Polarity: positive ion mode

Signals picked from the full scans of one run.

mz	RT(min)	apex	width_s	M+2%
153.122	12.65	6.1e0	10	-
181.926	12.67	9.2e0	11	-
172.986	12.67	6.1e0	19	-
147.932	12.68	1.1e1	6	-
109.509	12.68	7.1e0	14	-
133.930	12.70	7.1e0	4	-
245.880	12.72	1.9e1	31	-
146.959	12.72	6.1e0	9	-
137.967	12.74	1.7e1	13	-
241.885	12.75	1.8e1	6	-
119.959	12.75	1.5e1	6	-
144.961	12.75	1.1e1	4	-
156.994	12.75	8.6e0	5	-
116.954	12.75	6.1e0	9	-
111.519	12.77	1.7e1	4	-
135.968	12.77	1.1e1	11	-
153.955	12.77	9.1e0	21	-
113.017	12.79	9.1e0	11	-
112.517	12.79	8.1e0	7	-
111.972	12.79	7.1e0	11	-
165.986	12.79	5.5e0	10	-
297.082	12.82	1.2e1	17	-
184.922	12.82	1.2e1	11	-
100.107	12.82	4.6e0	7	-
250.864	12.84	1.9e1	19	-
185.923	12.85	8.1e0	5	-
306.885	12.87	6.1e0	6	-
149.021	12.89	8.7e0	8	-
108.516	12.91	1.4e1	40	-
281.043	12.91	9.1e0	7	-
484.386	12.91	8.1e0	18	-
112.512	12.91	6.1e0	5	-
468.389	12.91	6.1e0	7	-
248.865	12.92	6.1e0	10	-
244.889	12.92	6.1e0	5	-
100.962	12.94	1.7e1	4	-
102.125	12.94	4.1e0	8	-
179.076	12.97	3.0e0	8	-
142.991	12.99	1.9e1	7	-
119.957	12.99	1.0e1	15	-
154.970	12.99	9.1e0	7	-
188.976	12.99	7.1e0	13	-
252.857	13.01	1.4e1	30	-
158.961	13.02	1.5e1	12	-
189.924	13.02	4.1e0	6	-
181.922	13.04	7.1e0	18	-
108.904	13.06	8.1e0	12	-
159.969	13.06	5.1e0	17	-
100.960	13.09	1.8e1	8	-
125.966	13.09	8.1e0	10	-
185.991	13.09	6.1e0	10	-
241.886	13.11	1.9e1	13	-
102.507	13.11	1.5e1	35	-
244.886	13.11	1.1e1	8	-
112.959	13.11	7.4e0	9	-
118.958	13.13	7.9e0	12	-
482.824	13.13	5.1e0	5	-
340.363	13.14	5.1e0	11	-
149.931	13.19	1.3e1	12	-
128.031	13.19	7.1e0	35	-
341.862	13.19	7.1e0	9	-
142.991	13.21	2.0e1	11	-
103.960	13.21	1.0e1	49	-
158.959	13.23	1.6e1	23	-
149.020	13.23	1.4e1	3	-
658.526	13.23	1.3e1	5	-
281.047	13.23	9.1e0	9	-
487.300	13.23	7.9e0	7	-
263.901	13.23	7.1e0	9	-
187.927	13.25	1.5e1	10	-
746.579	13.25	1.3e1	12	-
183.964	13.25	9.1e0	14	-
116.959	13.25	6.0e0	7	-
100.423	13.25	5.1e0	8	-
242.889	13.25	4.1e0	8	-
137.966	13.26	1.7e1	24	-
156.990	13.28	1.1e1	17	-
153.128	13.28	7.1e0	14	-
187.923	13.30	1.7e1	10	-
128.952	13.30	6.1e0	10	-
135.970	13.31	1.7e1	13	-
137.963	13.31	1.7e1	22	-
133.932	13.31	9.1e0	6	-
149.024	13.31	7.7e0	8	-
185.925	13.33	1.0e1	8	-
124.962	13.33	7.9e0	8	-
108.906	13.33	5.1e0	7	-
199.170	13.36	1.1e1	6	-
245.878	13.38	1.9e1	16	-
111.116	13.38	1.6e1	8	-
295.878	13.40	1.2e1	10	-
512.400	13.40	7.1e0	8	-
729.536	13.40	4.1e0	11	-
146.958	13.40	4.1e0	11	-
223.988	13.42	1.7e1	37	-
102.095	13.42	9.9e0	9	-
363.816	13.42	4.1e0	10	-
100.962	13.43	1.4e1	7	-
109.511	13.43	9.1e0	6	-
338.326	13.43	4.1e0	8	-
391.288	13.45	1.4e1	9	-
790.593	13.45	1.2e1	9	-
111.521	13.45	9.7e0	8	-
161.970	13.45	7.1e0	12	-
108.902	13.47	4.1e0	11	-
293.882	13.48	1.6e1	15	-
252.857	13.48	8.1e0	8	-
100.401	13.48	3.0e0	6	-
154.967	13.50	7.1e0	9	-
158.957	13.52	1.1e1	11	-
153.127	13.52	9.1e0	7	-
189.924	13.52	8.1e0	7	-
142.988	13.54	1.6e1	7	-
135.970	13.55	1.6e1	6	-
241.883	13.55	1.6e1	21	-
144.961	13.55	9.1e0	14	-
124.960	13.55	6.5e0	7	-
147.937	13.57	1.7e1	11	-
747.570	13.59	1.5e1	6	-
185.926	13.59	1.2e1	9	-
100.314	13.59	5.1e0	10	-
181.917	13.60	5.1e0	7	-
102.004	13.60	4.1e0	10	-
111.520	13.62	1.6e1	8	-
113.013	13.62	1.4e1	13	-
295.885	13.62	1.2e1	7	-
100.144	13.62	7.1e0	11	-
526.427	13.64	2.1e1	8	-
171.151	13.64	6.1e0	10	-
184.925	13.65	9.1e0	8	-
283.255	13.65	6.1e0	11	-
556.440	13.67	9.1e0	15	-
659.513	13.69	1.0e1	14	-
748.554	13.69	9.1e0	7	-
584.475	13.69	6.1e0	16	-
142.991	13.71	1.6e1	12	-
512.414	13.71	1.3e1	6	-
116.964	13.71	8.1e0	12	-
338.326	13.71	6.1e0	7	-
282.279	13.72	1.4e1	8	-
158.958	13.72	1.3e1	16	-
284.911	13.72	8.1e0	9	-
100.962	13.76	1.3e1	12	-
103.963	13.77	7.1e0	7	-
761.583	13.77	6.7e0	6	-
116.969	13.77	5.3e0	6	-
729.530	13.81	1.2e1	11	-
281.041	13.81	6.1e0	5	-
424.358	13.81	6.1e0	10	-
642.477	13.81	4.2e0	7	-
795.533	13.81	3.0e0	9	-
704.541	13.82	1.7e1	4	-
438.365	13.82	1.7e1	8	-
128.029	13.82	7.8e0	15	-
223.986	13.84	2.0e1	8	-
135.970	13.84	1.3e1	8	-
707.482	13.84	8.1e0	12	-
137.967	13.86	9.1e0	4	-
106.901	13.86	5.1e0	11	-
250.867	13.88	1.3e1	9	-
716.547	13.89	1.4e1	13	-
110.013	13.91	5.1e0	6	-
468.372	13.91	5.1e0	8	-
111.518	13.93	1.5e1	12	-
628.491	13.93	1.1e1	10	-
100.962	13.93	1.0e1	7	-
482.808	13.93	6.1e0	13	-
440.354	13.93	6.1e0	8	-
100.855	13.93	3.0e0	9	-
124.964	13.94	3.0e0	10	-
730.543	13.96	9.1e0	12	-
452.398	13.99	1.7e1	7	-
496.410	13.99	1.5e1	11	-
113.015	13.99	9.1e0	17	-
302.902	13.99	6.1e0	6	-
248.866	13.99	4.1e0	8	-
282.274	14.01	1.9e1	5	-
540.448	14.01	1.6e1	16	-
509.403	14.01	1.2e1	11	-
103.960	14.01	7.9e0	8	-
550.412	14.01	7.1e0	8	-
707.482	14.01	6.1e0	5	-
189.924	14.01	5.1e0	7	-
372.097	14.03	2.0e1	6	-
167.056	14.03	1.6e1	5	-
291.889	14.03	1.1e1	13	-
409.377	14.03	8.1e0	12	-
373.096	14.05	1.3e1	7	-
116.967	14.05	7.1e0	10	-
142.987	14.06	2.0e1	7	-
685.507	14.06	1.6e1	11	-
111.520	14.06	1.4e1	8	-
186.923	14.06	9.0e0	13	-
686.523	14.06	6.1e0	6	-
392.279	14.06	5.1e0	9	-
114.956	14.08	1.2e1	12	-
159.969	14.08	5.1e0	7	-
672.510	14.10	1.4e1	11	-
141.982	14.10	9.5e0	12	-
704.546	14.11	8.9e0	7	-
